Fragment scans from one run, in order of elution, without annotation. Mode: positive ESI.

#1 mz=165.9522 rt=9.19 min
m/z:153.0656 int:1.00

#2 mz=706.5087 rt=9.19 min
m/z:236.1500 int:0.61; m/z:311.2899 int:1.00; m/z:311.3022 int:0.69; m/z:323.2608 int:0.56; m/z:324.2711 int:0.28; m/z:446.3527 int:0.53; m/z:447.3569 int:0.37; m/z:455.3211 int:0.32; m/z:480.8745 int:0.32; m/z:495.2700 int:0.58; m/z:496.2764 int:0.49; m/z:496.3603 int:0.34; m/z:497.5947 int:0.26; m/z:607.3788 int:0.43

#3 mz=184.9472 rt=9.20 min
m/z:156.0977 int:0.95; m/z:169.0245 int:1.00; m/z:171.1105 int:1.00

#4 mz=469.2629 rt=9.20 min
m/z:177.1232 int:0.27; m/z:187.0437 int:0.30; m/z:190.9095 int:0.27; m/z:237.1094 int:0.27; m/z:282.2794 int:0.21; m/z:313.2191 int:0.32; m/z:339.2452 int:0.21; m/z:371.1525 int:0.25; m/z:395.2674 int:0.28; m/z:407.2535 int:0.26; m/z:427.2414 int:1.00; m/z:428.2489 int:0.75; m/z:429.2706 int:0.41; m/z:469.2646 int:0.24

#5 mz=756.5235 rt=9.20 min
m/z:235.1342 int:0.34; m/z:236.1465 int:0.28; m/z:293.2158 int:0.34; m/z:428.3370 int:0.97; m/z:428.3566 int:0.36; m/z:429.3433 int:0.34; m/z:446.3571 int:0.61; m/z:489.3593 int:0.37; m/z:503.3730 int:0.89; m/z:517.3960 int:0.44; m/z:546.3796 int:1.00; m/z:587.5016 int:0.56; m/z:643.6124 int:0.31; m/z:652.4918 int:0.30

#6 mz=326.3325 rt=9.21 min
m/z:215.8809 int:0.05; m/z:215.8938 int:0.08; m/z:243.8837 int:1.00; m/z:244.8851 int:0.14; m/z:245.8787 int:0.48; m/z:246.8825 int:0.05

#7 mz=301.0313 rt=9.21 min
m/z:159.0268 int:0.29; m/z:185.1083 int:0.62; m/z:217.8774 int:1.00; m/z:218.9958 int:0.32; m/z:221.0599 int:0.30; m/z:240.2286 int:0.29; m/z:249.0921 int:0.32; m/z:251.1074 int:0.53; m/z:257.2300 int:0.32; m/z:259.2861 int:0.33; m/z:263.1275 int:0.63; m/z:265.1120 int:0.34; m/z:271.2470 int:0.34; m/z:283.2520 int:0.40

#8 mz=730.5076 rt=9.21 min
m/z:291.2048 int:0.23; m/z:446.3222 int:0.24; m/z:446.3474 int:1.00; m/z:447.3433 int:0.38; m/z:455.3538 int:0.29; m/z:502.3614 int:0.29; m/z:504.3507 int:0.22; m/z:504.3890 int:0.25; m/z:520.3615 int:0.22; m/z:522.3695 int:0.50; m/z:522.3921 int:0.35; m/z:634.9541 int:0.27; m/z:658.5314 int:0.24; m/z:717.3969 int:0.22

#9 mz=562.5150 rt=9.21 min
m/z:186.1312 int:0.04; m/z:281.2944 int:1.00; m/z:282.2647 int:0.04; m/z:282.2829 int:0.28; m/z:282.2994 int:0.14; m/z:283.2879 int:0.05

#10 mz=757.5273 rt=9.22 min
m/z:195.1018 int:0.25; m/z:209.1166 int:0.69; m/z:230.1630 int:0.26; m/z:446.3452 int:1.00; m/z:446.3675 int:0.46; m/z:447.3548 int:0.39; m/z:472.3551 int:0.31; m/z:475.3309 int:0.28; m/z:481.4008 int:0.30; m/z:489.3528 int:0.30; m/z:498.1840 int:0.25; m/z:503.3642 int:0.24; m/z:503.3840 int:0.34; m/z:504.3568 int:0.33

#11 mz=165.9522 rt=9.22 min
m/z:161.9158 int:1.00

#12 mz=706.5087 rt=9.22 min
m/z:157.0057 int:0.66; m/z:181.1056 int:0.55; m/z:213.0450 int:0.55; m/z:311.3114 int:0.71; m/z:355.2896 int:0.47; m/z:377.3228 int:0.50; m/z:379.3056 int:0.61; m/z:393.2270 int:0.55; m/z:428.3402 int:0.67; m/z:428.3593 int:0.59; m/z:435.2693 int:0.60; m/z:496.3575 int:0.66; m/z:531.4421 int:0.50; m/z:551.3190 int:1.00

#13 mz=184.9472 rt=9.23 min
m/z:157.1045 int:0.70; m/z:167.1335 int:0.70; m/z:172.0728 int:1.00; m/z:179.1743 int:0.77

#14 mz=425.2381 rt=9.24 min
m/z:167.1039 int:0.26; m/z:167.1143 int:0.14; m/z:301.1418 int:0.23; m/z:309.2672 int:0.15; m/z:309.2820 int:0.45; m/z:315.1202 int:1.00; m/z:315.1337 int:0.45; m/z:383.1424 int:0.14

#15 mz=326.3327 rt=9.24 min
m/z:215.8922 int:0.11; m/z:217.8869 int:0.05; m/z:243.8833 int:1.00; m/z:244.8846 int:0.18; m/z:245.8823 int:0.48; m/z:246.8828 int:0.06; m/z:247.8753 int:0.06; m/z:284.2978 int:0.08

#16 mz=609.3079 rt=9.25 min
m/z:255.2338 int:0.12; m/z:283.2663 int:0.12; m/z:463.3035 int:0.11; m/z:485.2361 int:0.08; m/z:515.2474 int:0.15; m/z:531.2406 int:1.00; m/z:532.2424 int:0.21; m/z:532.2594 int:0.08; m/z:559.2335 int:0.53; m/z:560.2321 int:0.08; m/z:577.2480 int:0.10; m/z:591.2542 int:0.59; m/z:591.2788 int:0.41; m/z:592.2602 int:0.39

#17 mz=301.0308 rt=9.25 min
m/z:155.1383 int:0.30; m/z:182.1155 int:0.29; m/z:184.0692 int:0.31; m/z:193.9561 int:0.57; m/z:225.1891 int:0.31; m/z:234.0813 int:0.66; m/z:241.1346 int:0.40; m/z:241.1935 int:0.33; m/z:243.1221 int:0.61; m/z:252.8718 int:0.33; m/z:255.1430 int:0.37; m/z:257.2750 int:1.00; m/z:283.2653 int:0.40; m/z:284.2651 int:0.36

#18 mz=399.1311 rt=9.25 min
m/z:172.1201 int:0.03; m/z:281.2435 int:0.04; m/z:283.2632 int:1.00; m/z:284.2659 int:0.08; m/z:311.2937 int:0.03; m/z:315.1530 int:0.02; m/z:357.1502 int:0.04; m/z:359.1229 int:0.03; m/z:361.2851 int:0.03

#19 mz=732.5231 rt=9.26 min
m/z:173.1283 int:0.29; m/z:199.1530 int:0.31; m/z:269.1100 int:0.40; m/z:308.2985 int:0.25; m/z:367.0687 int:0.34; m/z:420.1865 int:0.64; m/z:446.3416 int:1.00; m/z:446.3589 int:0.64; m/z:447.3596 int:0.27; m/z:454.4115 int:0.35; m/z:475.3459 int:0.32; m/z:477.3289 int:0.28; m/z:505.4089 int:0.37; m/z:580.2982 int:0.27

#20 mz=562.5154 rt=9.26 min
m/z:211.0999 int:0.04; m/z:243.1242 int:0.06; m/z:281.2972 int:1.00; m/z:282.2714 int:0.14; m/z:282.2823 int:0.36; m/z:282.3006 int:0.25; m/z:283.2855 int:0.11; m/z:283.2978 int:0.10; m/z:359.1902 int:0.07; m/z:389.2355 int:0.05; m/z:419.2723 int:0.06; m/z:435.2758 int:0.07; m/z:435.2935 int:0.05; m/z:441.8037 int:0.14

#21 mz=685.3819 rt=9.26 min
m/z:185.0888 int:0.41; m/z:217.1002 int:0.61; m/z:221.0924 int:0.49; m/z:222.1467 int:0.64; m/z:235.0959 int:0.44; m/z:243.0395 int:0.43; m/z:273.0352 int:0.47; m/z:281.0460 int:0.90; m/z:337.1535 int:0.49; m/z:341.0258 int:0.51; m/z:355.0689 int:1.00; m/z:412.3303 int:0.56; m/z:431.1230 int:0.41; m/z:536.3614 int:1.00

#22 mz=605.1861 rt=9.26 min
m/z:309.2828 int:0.14; m/z:310.3028 int:0.19; m/z:327.3394 int:0.18; m/z:327.3536 int:0.14; m/z:399.1979 int:0.14; m/z:501.2246 int:0.41; m/z:502.2392 int:0.13; m/z:515.2471 int:0.29; m/z:527.2228 int:0.13; m/z:529.2246 int:0.32; m/z:530.2481 int:0.18; m/z:531.2396 int:1.00; m/z:559.2305 int:0.33; m/z:591.2663 int:0.94

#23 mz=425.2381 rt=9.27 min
m/z:301.1351 int:0.14; m/z:301.1512 int:0.14; m/z:309.2757 int:0.90; m/z:309.2916 int:0.54; m/z:310.2805 int:0.25; m/z:311.2842 int:0.14; m/z:315.1201 int:0.15; m/z:324.3331 int:0.19; m/z:353.2625 int:0.15; m/z:385.2066 int:0.17; m/z:388.1369 int:0.14; m/z:391.2820 int:1.00; m/z:391.2967 int:0.35; m/z:410.2785 int:0.16

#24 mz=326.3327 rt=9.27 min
m/z:215.8902 int:0.16; m/z:243.8844 int:1.00; m/z:244.8852 int:0.11; m/z:245.8793 int:0.24; m/z:246.8690 int:0.04; m/z:246.8892 int:0.06; m/z:284.2936 int:0.17

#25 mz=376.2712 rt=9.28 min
m/z:185.0102 int:0.67; m/z:235.0568 int:0.65; m/z:255.2342 int:0.55; m/z:256.2472 int:0.97; m/z:257.2338 int:0.59; m/z:266.1260 int:0.38; m/z:275.1725 int:0.51; m/z:302.9960 int:0.38; m/z:337.0052 int:0.57; m/z:337.2346 int:1.00; m/z:338.1701 int:0.44; m/z:338.3431 int:0.56; m/z:361.1641 int:0.39; m/z:361.3065 int:0.42

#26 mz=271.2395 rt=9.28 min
m/z:158.1536 int:1.00; m/z:159.1532 int:0.13; m/z:230.2491 int:0.09; m/z:271.2417 int:0.09

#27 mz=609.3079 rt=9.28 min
m/z:282.2747 int:0.64; m/z:282.2838 int:0.26; m/z:283.2642 int:0.90; m/z:296.1902 int:0.20; m/z:516.2296 int:0.23; m/z:531.2291 int:0.56; m/z:531.2493 int:0.64; m/z:532.2493 int:0.48; m/z:535.4036 int:0.22; m/z:537.3407 int:0.22; m/z:559.2263 int:0.45; m/z:591.2625 int:1.00; m/z:591.2869 int:0.26; m/z:592.2727 int:0.22

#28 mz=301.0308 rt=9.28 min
m/z:171.0300 int:0.35; m/z:179.1804 int:0.30; m/z:183.1717 int:0.59; m/z:191.1807 int:0.39; m/z:212.2476 int:0.30; m/z:228.1318 int:0.40; m/z:240.2370 int:0.62; m/z:245.0866 int:0.48; m/z:255.0028 int:0.70; m/z:257.1840 int:0.48; m/z:261.0430 int:1.00; m/z:263.0912 int:0.66; m/z:267.2092 int:0.44; m/z:284.0577 int:0.56

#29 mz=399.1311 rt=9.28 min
m/z:281.2447 int:0.06; m/z:283.2625 int:1.00; m/z:284.2748 int:0.06; m/z:311.3021 int:0.04; m/z:357.1446 int:0.04; m/z:357.2774 int:0.03; m/z:358.1316 int:0.03; m/z:359.1248 int:0.04; m/z:362.3117 int:0.03

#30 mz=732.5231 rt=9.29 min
m/z:151.0703 int:0.35; m/z:211.1598 int:0.52; m/z:297.2951 int:0.32; m/z:297.8260 int:0.78; m/z:405.3168 int:0.34; m/z:421.2136 int:0.32; m/z:428.3385 int:1.00; m/z:429.3348 int:0.36; m/z:446.3710 int:0.70; m/z:490.4557 int:0.42; m/z:504.3708 int:0.38; m/z:576.0780 int:0.41; m/z:613.5270 int:0.29; m/z:689.6248 int:0.40

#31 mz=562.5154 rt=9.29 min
m/z:281.2917 int:0.91; m/z:281.3067 int:1.00; m/z:282.2811 int:0.38; m/z:282.3017 int:0.49; m/z:283.2950 int:0.09; m/z:321.1283 int:0.11; m/z:325.3230 int:0.11; m/z:335.2366 int:0.10; m/z:357.1537 int:0.15; m/z:391.2508 int:0.17; m/z:420.3074 int:0.08; m/z:441.7872 int:0.09; m/z:527.3285 int:0.10; m/z:562.5200 int:0.11

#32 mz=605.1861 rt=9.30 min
m/z:282.2795 int:0.91; m/z:282.2872 int:0.46; m/z:310.3060 int:0.90; m/z:327.3411 int:0.92; m/z:448.3134 int:0.46; m/z:463.3297 int:0.51; m/z:472.4536 int:0.44; m/z:475.2377 int:0.49; m/z:475.3548 int:0.66; m/z:495.2689 int:1.00; m/z:528.2148 int:0.55; m/z:529.2120 int:0.97; m/z:530.2230 int:0.45; m/z:545.3598 int:0.45

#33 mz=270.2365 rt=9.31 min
m/z:158.1530 int:1.00; m/z:159.1600 int:0.12

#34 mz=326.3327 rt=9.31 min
m/z:215.8879 int:0.09; m/z:243.8847 int:1.00; m/z:244.8891 int:0.12; m/z:245.8813 int:0.39; m/z:246.8799 int:0.06; m/z:247.8776 int:0.04; m/z:285.0998 int:0.06

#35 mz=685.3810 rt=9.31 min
m/z:207.0289 int:0.47; m/z:221.0849 int:0.47; m/z:267.9973 int:0.41; m/z:283.0409 int:0.38; m/z:341.0217 int:0.47; m/z:343.0081 int:0.43; m/z:399.1818 int:0.39; m/z:406.9893 int:0.53; m/z:467.1917 int:0.40; m/z:512.2152 int:0.77; m/z:579.3854 int:0.51; m/z:600.5302 int:1.00; m/z:641.5492 int:0.60; m/z:648.3060 int:0.51

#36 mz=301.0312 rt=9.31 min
m/z:180.0683 int:0.71; m/z:198.1358 int:1.00; m/z:209.1534 int:0.78; m/z:212.2366 int:0.75; m/z:217.8863 int:0.53; m/z:245.0843 int:0.55; m/z:256.7834 int:0.78; m/z:258.1351 int:0.73; m/z:261.1114 int:0.88; m/z:263.1642 int:0.53; m/z:263.2401 int:0.82; m/z:282.2830 int:0.86; m/z:284.1754 int:0.71; m/z:284.3099 int:0.78

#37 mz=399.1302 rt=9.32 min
m/z:281.2518 int:0.02; m/z:283.2651 int:1.00; m/z:284.2792 int:0.05; m/z:339.2127 int:0.02; m/z:357.1404 int:0.03; m/z:357.1591 int:0.04; m/z:361.1506 int:0.02

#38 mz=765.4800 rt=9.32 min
m/z:181.0491 int:0.58; m/z:207.2124 int:1.00; m/z:229.0966 int:0.89; m/z:268.2717 int:0.58; m/z:294.2020 int:0.64; m/z:393.1602 int:0.69; m/z:393.1812 int:0.75; m/z:437.2113 int:0.71; m/z:454.2668 int:0.80; m/z:461.2776 int:0.65; m/z:502.3939 int:0.78; m/z:511.2585 int:0.71; m/z:538.7347 int:0.71; m/z:628.4355 int:0.98

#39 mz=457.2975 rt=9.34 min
m/z:171.0060 int:0.67; m/z:172.1154 int:0.85; m/z:183.1416 int:0.55; m/z:185.1353 int:0.54; m/z:281.9485 int:0.51; m/z:288.1382 int:0.54; m/z:313.1696 int:0.67; m/z:315.1619 int:0.75; m/z:340.2091 int:0.52; m/z:358.2662 int:0.71; m/z:367.1863 int:0.48; m/z:383.2733 int:0.66; m/z:411.2478 int:0.48; m/z:417.3249 int:1.00

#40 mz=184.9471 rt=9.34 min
m/z:154.9202 int:0.45; m/z:160.0650 int:0.53; m/z:165.2035 int:0.53; m/z:167.0916 int:1.00; m/z:171.1162 int:0.65

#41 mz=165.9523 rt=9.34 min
m/z:157.1710 int:1.00

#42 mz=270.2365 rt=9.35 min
m/z:158.1479 int:0.31; m/z:158.1555 int:1.00; m/z:228.2362 int:0.11; m/z:230.2537 int:0.15; m/z:265.1409 int:0.13

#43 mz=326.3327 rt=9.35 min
m/z:215.8887 int:0.06; m/z:215.8978 int:0.06; m/z:243.8855 int:1.00; m/z:244.8856 int:0.13; m/z:245.8720 int:0.11; m/z:245.8826 int:0.34; m/z:247.8720 int:0.04

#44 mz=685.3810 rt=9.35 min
m/z:278.2914 int:0.41; m/z:283.2925 int:0.43; m/z:293.2189 int:0.29; m/z:309.2009 int:0.34; m/z:341.0049 int:0.47; m/z:341.0161 int:1.00; m/z:342.0184 int:0.28; m/z:343.0159 int:0.32; m/z:355.0760 int:0.40; m/z:355.1282 int:0.28; m/z:356.0750 int:0.28; m/z:379.1741 int:0.34; m/z:429.0939 int:0.28; m/z:628.1154 int:0.39

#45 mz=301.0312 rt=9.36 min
m/z:185.1412 int:0.49; m/z:210.2192 int:0.39; m/z:212.2463 int:0.71; m/z:217.8700 int:0.43; m/z:219.9885 int:0.43; m/z:256.1268 int:0.39; m/z:259.0260 int:0.34; m/z:259.1508 int:0.36; m/z:263.0810 int:0.34; m/z:282.2794 int:0.34; m/z:283.2129 int:0.56; m/z:284.2966 int:0.41; m/z:287.0842 int:1.00; m/z:299.2584 int:0.70

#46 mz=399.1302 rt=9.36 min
m/z:283.2628 int:1.00; m/z:284.2569 int:0.03; m/z:284.2689 int:0.07; m/z:311.2840 int:0.02; m/z:357.1519 int:0.04; m/z:359.2565 int:0.02

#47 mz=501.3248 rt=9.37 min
m/z:341.1953 int:0.88; m/z:437.2379 int:1.00; m/z:458.3394 int:1.00; m/z:466.4083 int:0.88

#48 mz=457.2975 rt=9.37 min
m/z:172.1043 int:0.03; m/z:204.0910 int:0.03; m/z:227.0856 int:0.03; m/z:283.1719 int:0.04; m/z:288.1422 int:0.09; m/z:312.1543 int:0.03; m/z:315.1603 int:0.07; m/z:326.2914 int:0.03; m/z:369.2687 int:0.05; m/z:383.2787 int:0.09; m/z:389.7011 int:0.03; m/z:400.1479 int:0.03; m/z:423.7673 int:0.03; m/z:457.2973 int:1.00

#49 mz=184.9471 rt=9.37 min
m/z:150.1360 int:0.20; m/z:161.1475 int:0.24; m/z:170.1358 int:0.20; m/z:171.1027 int:1.00; m/z:173.0819 int:0.40

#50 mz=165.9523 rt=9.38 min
m/z:150.1008 int:1.00

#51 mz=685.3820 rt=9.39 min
m/z:169.0474 int:0.64; m/z:207.0385 int:0.83; m/z:217.0554 int:0.51; m/z:222.0855 int:0.37; m/z:261.2259 int:0.46; m/z:286.2873 int:0.38; m/z:316.1491 int:0.41; m/z:355.0740 int:0.51; m/z:370.2195 int:0.44; m/z:381.1638 int:0.43; m/z:480.3290 int:0.38; m/z:543.3998 int:1.00; m/z:577.5437 int:0.49; m/z:627.5566 int:0.64

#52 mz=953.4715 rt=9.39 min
m/z:405.1503 int:0.06; m/z:489.2411 int:0.08; m/z:543.2834 int:0.04; m/z:543.3106 int:0.05; m/z:651.2699 int:0.10; m/z:651.3064 int:1.00; m/z:652.3082 int:0.17; m/z:652.3293 int:0.09; m/z:653.3101 int:0.12; m/z:705.3452 int:0.26; m/z:705.3683 int:0.12; m/z:706.3336 int:0.04; m/z:706.3565 int:0.13; m/z:791.4733 int:0.15

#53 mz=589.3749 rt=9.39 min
m/z:281.3002 int:0.29; m/z:283.2657 int:0.14; m/z:348.2525 int:0.36; m/z:361.2335 int:0.13; m/z:401.2744 int:0.15; m/z:412.3706 int:0.15; m/z:447.3163 int:0.15; m/z:474.2692 int:0.15; m/z:495.2782 int:0.20; m/z:504.3130 int:0.13; m/z:533.2366 int:0.39; m/z:533.2625 int:1.00; m/z:551.3229 int:0.13; m/z:551.3546 int:0.29

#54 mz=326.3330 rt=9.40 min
m/z:215.8910 int:0.04; m/z:243.8843 int:1.00; m/z:244.8817 int:0.07; m/z:244.8927 int:0.11; m/z:245.8817 int:0.39; m/z:246.8766 int:0.06; m/z:247.8805 int:0.05; m/z:284.2996 int:0.23; m/z:285.2876 int:0.06; m/z:285.3041 int:0.04

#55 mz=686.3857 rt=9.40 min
m/z:211.9996 int:0.58; m/z:221.1165 int:0.67; m/z:223.0825 int:0.62; m/z:325.8228 int:0.78; m/z:329.1835 int:0.58; m/z:429.0892 int:0.64; m/z:447.3206 int:0.80; m/z:470.5210 int:0.80; m/z:531.3269 int:1.00; m/z:533.2239 int:0.67; m/z:628.4109 int:0.71; m/z:641.3660 int:0.80; m/z:645.0157 int:0.60; m/z:648.5689 int:0.62

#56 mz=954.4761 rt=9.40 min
m/z:196.0987 int:0.17; m/z:420.0889 int:0.29; m/z:484.4366 int:0.26; m/z:489.2738 int:0.27; m/z:573.7086 int:0.18; m/z:651.2639 int:0.21; m/z:651.2897 int:0.74; m/z:651.3123 int:1.00; m/z:651.3337 int:0.53; m/z:652.3414 int:0.36; m/z:791.4870 int:0.45; m/z:792.4738 int:0.22; m/z:792.4972 int:0.53; m/z:892.6647 int:0.20

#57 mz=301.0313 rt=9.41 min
m/z:168.8809 int:0.64; m/z:169.0966 int:0.80; m/z:183.1464 int:0.45; m/z:196.0286 int:0.82; m/z:217.8908 int:0.91; m/z:218.8964 int:1.00; m/z:225.1179 int:0.52; m/z:244.2392 int:0.48; m/z:245.0796 int:0.48; m/z:245.1323 int:0.57; m/z:263.1675 int:0.57; m/z:264.0966 int:0.48; m/z:281.2238 int:0.52; m/z:283.2692 int:0.64

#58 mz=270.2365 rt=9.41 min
m/z:158.1479 int:0.52; m/z:158.1580 int:1.00; m/z:159.1583 int:0.13; m/z:191.1032 int:0.09; m/z:191.1712 int:0.09; m/z:201.1740 int:0.13; m/z:209.0172 int:0.14; m/z:228.2240 int:0.13; m/z:228.2335 int:0.13; m/z:232.0783 int:0.09; m/z:233.0691 int:0.13; m/z:248.1445 int:0.12

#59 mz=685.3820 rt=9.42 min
m/z:221.0842 int:0.88; m/z:284.2561 int:0.54; m/z:290.2176 int:0.47; m/z:312.3108 int:0.99; m/z:314.2788 int:0.44; m/z:341.0207 int:1.00; m/z:367.3476 int:0.60; m/z:377.2782 int:0.62; m/z:425.1924 int:0.50; m/z:458.8730 int:0.43; m/z:612.3813 int:0.72; m/z:620.3330 int:0.43; m/z:629.5267 int:0.96; m/z:652.3348 int:0.47

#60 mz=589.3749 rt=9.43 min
m/z:157.0111 int:0.39; m/z:185.0842 int:0.58; m/z:281.2913 int:0.43; m/z:285.1049 int:0.38; m/z:309.3276 int:1.00; m/z:310.2600 int:0.38; m/z:310.3195 int:0.90; m/z:348.2520 int:0.63; m/z:420.3241 int:0.55; m/z:428.3392 int:0.53; m/z:463.2985 int:0.69; m/z:531.2397 int:0.45; m/z:533.4641 int:0.55; m/z:551.3235 int:0.59

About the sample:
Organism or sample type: Zostera marina
Method: UPLC-QTOF DDA MS/MS, 1 uL injection
Extract: leaf surface, C18 solid-phase adsorption, methanol elution
Material: leaf
Dataset: Zostera 171106 CDWpeak 150-1200mz
